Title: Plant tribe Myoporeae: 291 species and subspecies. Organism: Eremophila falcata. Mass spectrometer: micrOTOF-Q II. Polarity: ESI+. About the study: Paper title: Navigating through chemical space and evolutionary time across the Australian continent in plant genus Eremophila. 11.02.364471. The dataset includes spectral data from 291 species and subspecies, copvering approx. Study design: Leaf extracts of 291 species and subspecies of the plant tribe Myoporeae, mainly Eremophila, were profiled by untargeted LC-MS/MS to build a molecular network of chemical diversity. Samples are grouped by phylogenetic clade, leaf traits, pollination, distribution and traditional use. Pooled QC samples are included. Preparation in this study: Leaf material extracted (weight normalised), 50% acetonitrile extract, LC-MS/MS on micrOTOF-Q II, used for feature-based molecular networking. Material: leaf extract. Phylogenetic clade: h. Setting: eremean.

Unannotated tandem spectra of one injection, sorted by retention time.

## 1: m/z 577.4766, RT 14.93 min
[560.492 662; 559.484 999; 541.474 761; 287.234 460; 271.242 838; 269.225 490; 229.194 270; 215.181 298; 203.184 280; 189.162 350; 187.150 265; 177.161 362; 175.148 396; 173.131 341; 163.150 486; 161.133 420; 149.136 594; 147.116 444; 137.133 423; 135.115 625; 123.118 639; 121.102 539; 119.086 473; 109.100 951; 107.086 463; 95.086 736; 93.069 282; 81.069 624]

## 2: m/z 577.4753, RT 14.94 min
[560.490 485; 559.484 999; 541.471 476; 287.238 311; 271.243 883; 269.223 362; 215.180 268; 203.182 269; 201.161 250; 191.178 224; 189.162 306; 187.153 243; 177.164 335; 175.147 289; 173.134 277; 163.147 419; 161.131 440; 149.131 767; 147.116 484; 137.135 324; 135.116 512; 123.117 599; 121.101 560; 119.083 267; 109.102 788; 107.084 443; 95.085 807; 81.069 559]

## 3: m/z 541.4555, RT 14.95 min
[323.273 251; 271.241 309; 269.232 344; 255.209 388; 241.192 280; 229.195 286; 217.194 273; 191.182 356; 189.160 421; 187.146 307; 177.162 418; 175.144 354; 173.132 365; 163.155 360; 161.130 265; 159.114 296; 157.098 258; 149.130 453; 137.134 291; 135.118 334; 133.101 322; 123.118 597; 121.101 453; 119.084 534; 109.101 807; 107.085 470; 95.085 999; 81.069 668]

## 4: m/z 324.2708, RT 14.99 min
[271.242 501; 215.181 347; 201.164 373; 189.166 300; 187.147 512; 177.164 234; 175.151 309; 173.130 236; 163.149 370; 161.131 438; 159.116 492; 149.132 860; 147.118 458; 137.132 195; 135.118 698; 133.102 533; 123.117 542; 122.104 186; 121.101 911; 119.085 727; 109.101 862; 107.086 872; 105.069 376; 95.086 974; 93.071 588; 83.085 191; 81.069 999; 69.071 258]

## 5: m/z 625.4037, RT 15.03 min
[567.433 92; 566.399 502; 565.399 999; 499.283 74; 495.340 59; 455.302 103; 453.274 63; 341.332 66; 287.166 94; 285.217 152; 284.214 72; 283.213 188; 281.191 183; 255.183 61; 241.175 79; 241.144 70; 239.139 118; 229.160 120; 227.143 128; 225.128 129; 214.139 67; 199.112 61; 175.116 64; 173.103 65; 171.079 104; 111.113 72; 71.084 63; 69.073 82]

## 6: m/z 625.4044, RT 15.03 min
[567.417 84; 566.628 50; 566.404 472; 565.408 999; 509.343 57; 455.288 63; 442.273 45; 393.312 55; 339.272 67; 297.220 67; 287.169 93; 285.215 105; 284.206 80; 283.203 216; 281.190 123; 279.187 51; 269.199 61; 255.169 51; 229.160 141; 227.141 166; 225.132 103; 215.144 83; 203.154 46; 201.129 45; 199.110 85; 175.114 109; 173.096 82; 171.082 101]

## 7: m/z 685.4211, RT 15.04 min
[627.447 54; 626.436 155; 625.424 341; 567.403 81; 566.410 439; 565.578 42; 565.402 999; 509.378 49; 393.309 53; 297.223 83; 295.207 59; 285.220 107; 284.214 70; 283.207 172; 282.199 64; 281.192 124; 241.160 46; 229.160 70; 227.145 135; 225.142 51; 215.144 42; 213.125 41; 199.107 43; 175.111 75; 173.095 53; 171.081 115; 123.119 41; 111.118 46]

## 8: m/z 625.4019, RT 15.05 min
[567.412 64; 566.403 527; 565.400 999; 509.330 67; 495.319 63; 481.303 61; 456.285 69; 453.287 65; 393.321 94; 297.226 57; 295.207 62; 287.163 146; 286.217 71; 285.227 97; 284.211 73; 283.208 146; 281.189 148; 269.199 79; 241.159 59; 239.144 74; 229.159 102; 227.147 167; 225.129 62; 199.107 83; 175.110 192; 173.092 91; 171.086 68; 111.117 58]

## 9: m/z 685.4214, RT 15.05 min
[626.428 96; 625.424 296; 567.418 130; 566.405 453; 565.401 999; 393.313 56; 299.235 43; 297.221 73; 287.163 87; 286.222 68; 285.218 145; 284.209 47; 283.204 204; 281.187 121; 269.205 42; 257.193 58; 241.160 51; 239.153 51; 229.159 133; 227.142 139; 225.127 53; 215.145 70; 213.132 43; 199.112 42; 175.114 76; 173.093 42; 171.079 98; 123.117 56]

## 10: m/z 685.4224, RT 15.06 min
[626.425 138; 625.429 270; 567.483 51; 567.407 100; 566.409 449; 565.403 999; 509.345 44; 393.303 47; 297.222 82; 295.213 55; 287.164 88; 285.221 141; 284.198 51; 283.209 144; 281.189 191; 239.141 41; 231.171 46; 229.158 105; 227.145 92; 225.127 46; 215.141 54; 213.129 59; 199.113 41; 185.095 44; 175.110 66; 173.094 59; 171.078 54; 111.117 70]

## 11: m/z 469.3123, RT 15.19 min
[467.363 53; 467.303 100; 451.406 56; 451.324 146; 451.257 55; 440.321 339; 439.316 999; 434.319 72; 433.319 72; 421.311 203; 410.319 60; 409.381 49; 409.305 81; 404.308 109; 403.307 158; 391.311 69; 341.205 148; 323.199 69; 311.193 104; 262.182 64; 261.178 70; 243.172 97; 201.129 49; 136.114 49; 121.060 60; 109.104 63; 69.066 54]

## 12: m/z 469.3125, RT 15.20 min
[452.326 89; 451.323 135; 441.321 87; 440.326 358; 439.317 999; 434.306 59; 433.300 90; 422.311 153; 421.310 163; 419.292 74; 410.361 42; 409.310 82; 404.306 101; 403.296 180; 391.295 94; 342.215 52; 341.208 64; 325.234 46; 311.201 172; 285.236 73; 275.191 43; 261.189 85; 243.176 61; 213.172 48; 205.151 44; 109.104 61; 95.054 44; 83.086 42]

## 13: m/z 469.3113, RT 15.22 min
[452.320 62; 451.320 168; 441.369 45; 441.318 59; 440.320 336; 439.317 999; 433.321 67; 423.293 32; 422.328 48; 422.279 35; 421.307 105; 409.305 73; 404.338 50; 404.295 38; 403.304 278; 391.299 47; 373.336 33; 341.212 71; 323.197 97; 311.201 81; 286.225 36; 285.224 55; 263.210 39; 261.183 57; 253.187 30; 243.175 33; 231.168 31; 137.095 29]

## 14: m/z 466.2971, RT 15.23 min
[453.066 49; 451.322 136; 439.319 999; 433.315 54; 423.324 55; 421.307 124; 409.324 71; 403.294 177; 341.227 79; 323.202 78; 311.205 68; 300.195 63; 299.206 110; 281.185 77; 269.182 58; 267.217 55; 227.140 54; 226.141 53; 225.126 268; 215.108 75; 214.128 51; 213.127 92; 201.101 48; 191.103 49; 175.146 49; 171.081 57; 109.103 71; 95.084 55]

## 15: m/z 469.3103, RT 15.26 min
[451.319 135; 441.326 83; 440.324 355; 439.502 47; 439.322 999; 433.314 99; 422.306 70; 421.309 209; 409.316 63; 404.299 149; 403.301 284; 391.300 73; 342.221 70; 341.208 98; 323.210 87; 311.198 102; 285.221 89; 265.206 51; 261.183 170; 243.177 60; 231.175 47; 217.148 49; 187.112 74; 157.097 49; 147.124 47; 137.094 57; 110.101 55; 81.068 47]

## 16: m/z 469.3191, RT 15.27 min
[469.317 49; 452.325 105; 451.328 106; 441.323 77; 440.325 449; 439.318 999; 434.294 67; 433.304 54; 421.310 158; 409.302 67; 404.312 62; 403.296 321; 391.307 54; 341.213 54; 323.203 52; 312.243 48; 311.198 150; 285.227 69; 275.196 48; 262.204 51; 261.182 98; 219.135 43; 145.108 62; 135.082 45; 123.077 42; 121.103 42; 110.102 77; 109.099 40]

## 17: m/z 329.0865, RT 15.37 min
[315.080 218; 314.077 999; 143.087 64; 71.085 47]

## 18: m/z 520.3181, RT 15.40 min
[503.298 59; 502.347 82; 217.157 55; 213.121 63; 185.078 49; 184.074 999; 104.108 530]

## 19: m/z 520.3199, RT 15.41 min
[502.343 88; 235.166 89; 184.144 59; 184.073 999; 134.111 53; 105.110 64; 104.107 770; 86.097 102]

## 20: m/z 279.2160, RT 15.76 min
[187.156 59; 173.130 58; 151.162 44; 145.099 56; 135.117 77; 131.088 47; 123.115 61; 121.101 99; 119.081 49; 109.102 230; 107.136 36; 107.085 131; 105.067 67; 97.101 38; 96.089 80; 95.085 832; 94.070 38; 93.067 155; 91.054 48; 85.064 45; 83.091 40; 82.074 105; 81.070 988; 79.054 138; 69.072 44; 68.057 44; 67.054 999; 65.041 83]

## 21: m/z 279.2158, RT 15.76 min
[149.133 52; 147.124 34; 145.101 34; 135.117 69; 125.094 68; 123.114 118; 123.082 33; 121.098 53; 119.083 88; 110.105 34; 109.100 275; 109.068 41; 108.088 41; 107.086 121; 105.074 37; 97.100 35; 97.067 46; 96.088 76; 95.085 848; 93.069 175; 83.085 112; 82.073 102; 81.070 999; 79.054 146; 77.037 33; 71.050 42; 69.070 99; 67.054 707]

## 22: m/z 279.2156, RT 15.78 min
[173.128 38; 159.115 29; 149.133 52; 147.112 33; 145.098 35; 137.131 30; 135.114 64; 133.100 57; 131.082 27; 125.095 65; 123.115 95; 121.101 65; 119.087 53; 110.106 33; 109.099 208; 107.084 123; 105.072 45; 96.091 95; 95.085 701; 93.070 101; 91.055 29; 83.085 58; 82.073 67; 81.070 999; 79.054 89; 69.069 85; 68.057 35; 67.054 760]

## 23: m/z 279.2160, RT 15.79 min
[173.130 48; 161.135 29; 159.121 27; 147.119 30; 145.099 34; 137.131 32; 135.117 36; 131.090 52; 123.117 76; 121.100 102; 119.084 29; 109.101 227; 107.086 155; 105.072 58; 96.091 78; 95.086 700; 95.053 31; 93.072 110; 91.053 52; 83.085 42; 83.049 35; 82.073 64; 81.070 999; 79.056 66; 69.070 86; 68.057 50; 67.054 900; 65.040 54]

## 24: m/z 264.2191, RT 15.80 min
[206.180 36; 205.190 117; 161.136 56; 149.135 232; 145.101 44; 135.117 83; 123.115 51; 122.109 116; 121.101 999; 121.066 35; 109.100 120; 107.109 101; 107.086 168; 105.076 63; 95.085 199; 93.070 225; 83.082 82; 81.068 456; 79.054 86; 67.054 43; 60.048 115]

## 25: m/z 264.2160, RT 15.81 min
[205.198 122; 163.149 25; 150.137 27; 149.131 260; 135.115 113; 123.115 72; 122.104 124; 121.101 999; 110.102 25; 109.100 90; 107.085 117; 97.102 36; 96.087 21; 95.086 150; 94.085 27; 93.070 207; 91.057 39; 83.086 35; 81.069 271; 79.055 45; 69.068 75; 67.052 23; 60.043 95]

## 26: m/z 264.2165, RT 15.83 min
[206.203 22; 205.195 92; 163.147 25; 150.135 33; 149.133 232; 135.118 88; 123.115 52; 122.104 73; 121.101 999; 109.100 120; 107.085 104; 95.085 100; 93.070 175; 81.069 355; 79.053 36; 69.069 55; 67.056 31; 60.044 113]

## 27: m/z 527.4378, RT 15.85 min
[371.287 30; 265.233 163; 264.233 726; 207.204 31; 206.199 224; 205.195 999; 177.050 27; 149.136 40; 121.102 197; 109.105 46; 95.091 38; 83.079 29; 81.069 74; 60.044 233]

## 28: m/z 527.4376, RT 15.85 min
[266.237 40; 265.237 125; 264.230 622; 214.136 21; 206.199 191; 205.194 999; 193.160 24; 149.135 59; 135.121 46; 122.104 39; 121.101 186; 109.099 61; 95.090 25; 81.070 27; 60.045 116]

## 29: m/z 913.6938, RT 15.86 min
[774.733 23; 459.383 73; 458.368 347; 457.366 999; 441.373 34; 440.360 241; 439.358 537; 427.355 33; 422.353 21; 421.344 108; 409.347 59; 403.344 35; 381.316 42; 344.295 22; 344.267 22; 289.211 24; 261.186 24; 223.169 28; 203.181 22; 195.169 50; 191.179 22; 189.165 47; 178.167 35; 177.163 107; 122.975 23; 109.102 64; 105.072 24; 95.083 25]

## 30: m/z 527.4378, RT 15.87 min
[265.231 111; 264.233 617; 206.196 173; 205.194 999; 149.136 59; 121.103 176; 107.083 20; 95.090 21; 81.069 57; 60.044 150]
